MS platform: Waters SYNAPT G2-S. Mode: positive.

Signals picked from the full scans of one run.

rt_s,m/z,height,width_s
283,586.2673,2.0e3,24
283,531.2079,2.0e3,55
283,646.3322,1.3e3,54
283,831.6800,9.2e2,17
283,782.1475,8.5e2,63
288,116.1071,2.6e3,17
288,175.0021,2.3e3,21
288,486.5019,2.1e3,269
288,548.2854,1.3e3,17
288,808.5140,1.1e3,29
288,525.2757,9.0e2,29
292,291.0484,2.7e3,21
292,181.1700,1.5e3,105
292,530.2019,1.3e3,26
292,554.3049,1.1e3,50
292,261.1285,7.8e2,29
297,213.1234,4.6e3,26
297,240.2684,2.4e3,265
297,326.3777,2.3e3,257
297,670.3888,2.0e3,33
297,371.3268,1.4e3,92
297,346.3100,1.3e3,161
297,368.4243,1.2e3,151
297,564.3577,1.2e3,76
297,176.1280,1.1e3,16
301,721.5033,6.4e3,88
301,268.2634,5.2e3,71
301,230.2480,4.3e3,126
301,751.2320,2.9e3,24
301,324.3256,2.8e3,84
301,187.1083,2.5e3,21
301,296.2943,2.5e3,83
301,228.1017,1.7e3,16
301,341.0174,1.6e3,207
301,348.3253,1.2e3,147
301,415.2522,1.1e3,83
304,563.2633,3.9e3,42
304,580.3066,3.0e3,29
304,574.3521,2.5e3,29
304,530.3009,2.4e3,47
304,343.2951,2.2e3,88
304,598.3353,1.5e3,29
309,268.1040,6.9e3,29
309,332.2429,5.9e3,21
309,759.5707,5.8e3,34
309,152.0572,5.7e3,17
309,253.1162,4.6e3,17
309,784.5809,3.2e3,29
309,663.4510,3.2e3,97
309,252.1088,2.8e3,17
309,258.2789,2.6e3,138
309,336.0699,2.5e3,26
309,130.1228,2.0e3,21
309,308.1848,2.0e3,92
309,483.3230,1.8e3,33
309,230.0954,1.6e3,34
309,616.3378,1.5e3,42
309,832.5817,1.4e3,21
309,602.3435,1.4e3,17
309,550.3828,1.4e3,38
309,214.2527,7.6e2,29
313,371.2569,6.3e3,17
313,209.1537,5.8e3,26
313,297.1235,5.3e3,26
313,165.1024,5.1e3,17
313,173.0710,4.5e3,21
313,315.1331,4.4e3,21
313,195.1131,3.7e3,29
313,786.5970,3.6e3,29
313,574.3138,3.4e3,21
313,310.2008,3.1e3,47
313,248.1501,3.0e3,21
313,836.2364,2.4e3,71
313,314.1498,2.3e3,26
313,186.1055,1.8e3,37
313,810.5962,1.7e3,37
313,206.1182,1.7e3,29
313,578.2886,1.6e3,37
313,252.1712,1.5e3,54
313,385.1720,1.4e3,17
313,133.0860,1.4e3,84
313,671.3357,1.4e3,45
313,371.2257,1.2e3,93
313,327.1997,1.1e3,92
313,171.1162,1.1e3,126
313,325.2123,1.1e3,54
313,271.2040,1.1e3,59
313,301.2158,1.0e3,21
313,490.3183,9.8e2,38
313,575.5019,9.6e2,42
313,147.1167,9.5e2,50
313,723.5105,9.3e2,79
313,522.5949,8.5e2,62
318,155.0820,6.4e3,21
318,120.0809,6.0e3,24
318,463.3037,5.4e3,26
318,173.0919,5.3e3,17
318,399.1263,4.6e3,17
318,613.3351,3.3e3,26
318,547.3583,3.1e3,26
318,201.1123,2.9e3,42
318,241.2353,2.5e3,67
318,429.0879,2.5e3,67
318,109.0762,2.3e3,26
318,291.1615,2.2e3,21
318,350.1227,2.0e3,29
318,297.2166,1.9e3,37
318,437.3067,1.8e3,38
318,689.3257,1.6e3,24
318,486.3128,1.6e3,50
318,356.0700,1.5e3,232
318,359.2580,1.5e3,55
318,608.3854,1.3e3,97
318,427.3191,1.1e3,62
318,175.1479,1.1e3,79
318,531.3059,1.1e3,34
321,475.2214,4.7e3,17
321,249.1343,4.1e3,92
321,532.2798,3.9e3,24
321,203.1500,3.8e3,62
321,246.1816,2.9e3,29
321,687.3106,2.5e3,55
321,520.2758,2.3e3,38
321,321.0588,1.6e3,21
321,204.1129,9.3e2,50
321,402.3557,8.5e2,50
326,844.5234,4.9e3,21
326,381.2507,4.1e3,17
326,330.2272,2.7e3,50
326,409.2820,1.7e3,17
326,817.6640,1.7e3,26
326,821.5219,1.5e3,26
326,430.3875,1.2e3,71
326,285.3342,1.1e3,147
326,688.1997,1.1e3,42
330,385.2729,6.4e3,59
330,644.3750,5.7e3,24
330,592.2621,5.0e3,21
330,464.2761,4.9e3,21
330,688.3443,4.6e3,21
330,106.0502,4.1e3,24
330,258.1695,4.1e3,29
330,311.2358,2.1e3,29
330,580.2966,2.0e3,54
330,465.2381,1.9e3,26
330,416.2987,1.4e3,42
330,702.2972,1.3e3,37
330,151.0870,1.3e3,50
330,166.1338,1.0e3,21
330,388.3920,8.4e2,100
334,314.0911,6.3e3,21
334,584.2367,6.2e3,21
334,642.3579,6.2e3,21
334,528.2703,5.3e3,26
334,564.2670,5.1e3,24
334,568.2629,3.3e3,26
334,640.4002,1.8e3,38
334,387.2513,1.3e3,33
334,305.1581,1.2e3,17
334,211.1453,1.1e3,117
334,197.1293,7.7e2,50
338,547.3304,3.8e3,21
338,441.2389,3.0e3,34
338,160.1332,2.9e3,22
338,323.1961,2.0e3,84
338,686.3898,1.7e3,26
338,135.0922,1.5e3,22
338,369.3832,1.1e3,55
338,111.0917,1.1e3,74
338,427.3890,1.1e3,71
342,374.2531,6.2e3,22
342,627.2919,4.1e3,21
342,137.0710,2.6e3,17
342,544.2645,2.4e3,24
342,640.3407,2.0e3,38
342,532.3002,1.6e3,41
342,406.3783,1.6e3,34
342,209.1721,1.5e3,265
342,185.1320,1.4e3,79
342,654.2985,1.4e3,24
342,614.3104,1.3e3,33
342,184.1808,1.3e3,84
342,413.2676,1.2e3,26
342,172.0579,1.1e3,22
342,184.1699,1.1e3,76
342,472.3516,8.8e2,50
342,399.3576,8.6e2,29
342,476.3039,7.6e2,33
342,231.2508,6.4e2,34
347,677.2440,7.3e3,22
347,697.2123,6.5e3,17
347,681.2390,5.6e3,22
347,287.2360,5.0e3,26
347,317.0627,4.2e3,17
347,155.0104,4.2e3,26
347,421.2692,4.0e3,34
347,363.2870,3.8e3,34
347,335.0730,3.4e3,22
347,125.1077,2.4e3,21
347,601.3337,1.8e3,22
347,760.5740,1.7e3,38
347,688.3339,1.7e3,46
347,224.1285,1.5e3,121
347,203.1791,1.4e3,29
347,522.2820,1.4e3,34
347,119.0862,1.3e3,88
347,241.1944,9.0e2,21
347,152.0705,8.8e2,21
347,613.1808,7.1e2,46
347,133.0635,6.4e2,24
347,118.0656,6.3e2,17
351,637.2720,5.6e3,21
351,263.1388,2.3e3,38
351,703.3087,2.1e3,59
351,322.2118,1.8e3,76
351,426.3178,1.7e3,26
351,187.1461,1.4e3,64
351,520.2620,1.3e3,17
351,402.2825,1.3e3,29
351,644.2950,1.2e3,34
351,131.0857,7.7e2,38
356,120.0809,6.9e3,26
356,426.3214,3.4e3,21
356,682.3775,3.1e3,45
356,505.2084,2.5e3,34
356,161.1072,2.1e3,16
356,245.1534,2.1e3,24
356,213.1631,2.0e3,67
356,327.2885,2.0e3,24
356,166.0863,1.9e3,21
356,601.2755,1.8e3,21
356,633.3557,1.8e3,50
356,393.2413,1.8e3,17
356,227.1807,1.7e3,79
356,199.1083,1.6e3,21
356,372.2362,1.6e3,37
356,181.0978,1.6e3,26
356,391.2831,1.4e3,17
356,569.3086,1.3e3,21
356,259.1699,1.1e3,46
356,145.1013,1.1e3,93
356,239.1786,1.0e3,38
356,629.3258,1.0e3,38
356,497.2350,9.8e2,91
356,301.2146,8.5e2,63
356,133.1013,8.1e2,43
356,135.1179,7.1e2,38
356,237.1632,6.8e2,24
359,337.2736,4.2e3,26
359,561.2783,3.3e3,17
359,579.2895,2.9e3,17
359,309.2169,2.8e3,67
359,560.2719,2.6e3,29
359,647.3367,2.2e3,71
359,616.3537,1.5e3,26
359,551.3093,1.4e3,29
359,626.3666,1.3e3,33
359,687.3299,1.2e3,34
359,301.1177,1.1e3,16
359,335.2339,8.6e2,34
359,439.3207,8.5e2,38
359,402.3592,8.3e2,24
359,652.4119,8.1e2,24
359,430.3869,7.6e2,26
363,595.2829,7.1e3,21
363,414.1506,3.2e3,29
363,649.2139,2.6e3,17
363,516.2459,2.5e3,21
363,384.1700,2.4e3,21
363,633.2386,2.4e3,29
363,554.2010,2.2e3,12
363,689.3330,2.0e3,29
363,472.2190,2.0e3,17
363,428.1930,1.6e3,21
363,648.3196,1.5e3,26
363,194.1175,1.2e3,75
363,597.3457,1.1e3,50
368,164.0569,6.3e3,17
368,266.1384,3.8e3,17
368,118.0866,3.5e3,88
368,422.1243,1.8e3,16
368,217.1043,1.6e3,70
368,598.3368,1.5e3,46
368,182.1904,1.4e3,55
368,144.1025,9.0e2,21
368,479.2674,8.2e2,38
368,245.2289,7.9e2,26
371,302.1959,6.2e3,25
371,221.0593,5.2e3,13
371,246.1234,4.6e3,21
371,420.1344,3.8e3,24
371,141.0662,3.3e3,17
371,165.1022,2.8e3,17
371,358.1683,2.4e3,12
371,127.1234,2.2e3,24
371,402.1580,1.9e3,17
371,111.0555,1.8e3,21
371,661.2798,1.8e3,33
371,409.1811,1.5e3,79
371,321.1300,1.4e3,55
371,365.1561,1.4e3,125
371,615.3503,1.4e3,50
371,277.1044,1.2e3,36
371,461.2525,9.9e2,33
371,132.1018,9.9e2,24
371,155.1179,9.1e2,29
371,570.2461,8.8e2,25
371,285.1225,7.7e2,21
371,318.2252,6.7e2,25
371,487.5048,6.4e2,38
376,528.2700,6.5e3,17
376,508.3014,5.8e3,17
376,584.2364,5.6e3,17
376,106.0500,5.1e3,17
376,568.2628,4.4e3,17
376,564.2677,3.5e3,17
376,311.2371,3.0e3,25
376,180.1495,1.7e3,17
376,363.2906,1.6e3,24
376,647.3433,1.3e3,58
376,453.2078,1.0e3,100
380,645.3317,3.9e3,17
380,137.3321,3.1e3,16
380,750.5624,2.8e3,21
380,153.0408,2.7e3,16
380,441.2387,2.5e3,21
380,322.0552,1.6e3,16
380,137.1842,1.6e3,16
380,597.3360,1.4e3,50
380,705.1320,7.8e2,33
385,661.2673,6.3e3,21
385,605.3016,5.3e3,21
385,843.1936,5.2e3,16
385,637.2714,4.4e3,25
385,498.2811,4.0e3,24
385,635.1346,3.3e3,16
385,137.3177,3.1e3,16
385,645.2938,3.0e3,25
385,575.1222,2.8e3,16
385,597.1061,2.2e3,16
385,537.1657,2.0e3,12
385,219.0364,1.8e3,24
385,304.0429,1.8e3,16
385,601.2729,1.6e3,21
385,137.3079,1.6e3,16
385,367.0557,1.2e3,29
385,663.2743,6.2e2,21
388,595.2838,5.4e3,17
388,235.0136,4.0e3,21
388,313.0512,3.8e3,38
388,412.2836,3.7e3,21
388,635.0605,3.6e3,21
388,327.1403,2.6e3,21
388,619.0859,2.6e3,21
388,581.1294,2.3e3,16
388,504.2692,2.1e3,21
388,169.0977,1.8e3,42
388,664.2670,1.6e3,24
388,225.1598,1.5e3,79
388,244.1538,1.3e3,24
388,779.1476,1.1e3,83
388,629.3119,8.2e2,58
392,687.3174,2.9e3,21
392,328.1753,2.7e3,21
392,393.2382,2.2e3,16
392,731.3446,2.0e3,16
392,666.3920,1.5e3,21
392,819.3990,1.3e3,33
397,430.2945,4.0e3,16
397,511.2138,3.9e3,17
397,555.2397,3.8e3,26
397,721.5032,3.6e3,26
397,116.0708,3.4e3,72
397,599.2651,3.3e3,21
397,622.3624,3.2e3,26
397,490.2840,2.8e3,17
397,798.4675,1.7e3,24
397,775.3680,1.3e3,29
397,182.1903,9.8e2,22
397,176.1283,8.7e2,70
397,327.1984,7.9e2,22
400,386.1445,4.7e3,12
400,467.1866,4.4e3,17
400,229.1548,3.7e3,55
400,625.3611,3.4e3,17
400,534.3044,2.5e3,29
400,354.1845,2.1e3,21
400,664.4540,1.4e3,22
400,751.2290,1.3e3,29
400,251.1368,1.2e3,26
400,261.1289,1.1e3,46
400,308.1855,1.1e3,67
400,285.3339,8.7e2,50
400,149.0236,7.7e2,75
405,574.1982,7.3e3,17
405,423.1610,6.0e3,17
405,520.2683,5.9e3,17
405,379.1352,5.4e3,13
405,694.1482,4.9e3,17
405,210.0506,4.1e3,13
